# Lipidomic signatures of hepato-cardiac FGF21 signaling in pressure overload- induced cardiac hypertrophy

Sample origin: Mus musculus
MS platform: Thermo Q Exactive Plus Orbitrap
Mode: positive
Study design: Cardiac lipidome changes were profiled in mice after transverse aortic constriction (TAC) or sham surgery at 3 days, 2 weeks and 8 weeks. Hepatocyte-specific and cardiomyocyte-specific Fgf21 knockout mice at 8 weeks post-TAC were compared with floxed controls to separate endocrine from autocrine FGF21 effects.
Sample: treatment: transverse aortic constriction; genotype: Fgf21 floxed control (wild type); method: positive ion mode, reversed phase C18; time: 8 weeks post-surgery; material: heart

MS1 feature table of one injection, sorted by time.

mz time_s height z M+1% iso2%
262.203 717 3.9e5 - - -
244.202 720 7.5e5 - - -
543.384 720 5.5e5 - - -
396.332 720 4.8e5 - - -
254.150 720 4.7e5 - - -
193.097 720 4.1e5 - - -
197.184 722 5.0e5 - - -
193.161 722 4.2e5 - - -
308.197 724 4.8e5 - - -
209.201 724 4.3e5 - - -
291.254 726 6.6e5 - - -
268.238 726 5.6e5 - - -
239.158 726 5.5e5 - - -
233.129 728 4.4e5 - - -
151.112 732 4.4e5 - - -
280.238 732 4.2e5 - - -
241.166 734 4.3e5 - - -
830.607 735 9.5e5 1 56 -
919.691 735 5.0e5 - - -
159.113 735 4.7e5 - - -
321.254 735 4.4e5 - - -
279.181 735 4.1e5 - - -
826.573 737 1.3e6 1 48 -
259.165 737 4.0e5 - - -
211.192 739 1.1e6 - - -
661.493 741 4.9e5 - - -
180.158 741 4.8e5 - - -
295.260 743 4.5e5 - - -
245.194 743 4.5e5 - - -
242.206 745 7.7e5 - - -
261.215 750 6.0e5 - - -
748.622 750 4.6e5 - - -
230.186 752 4.9e5 - - -
254.150 752 4.7e5 - - -
262.203 752 4.4e5 - - -
171.113 754 4.7e5 - - -
197.184 754 4.4e5 - - -
170.129 756 4.7e5 - - -
170.137 756 4.6e5 - - -
241.166 756 4.3e5 - - -
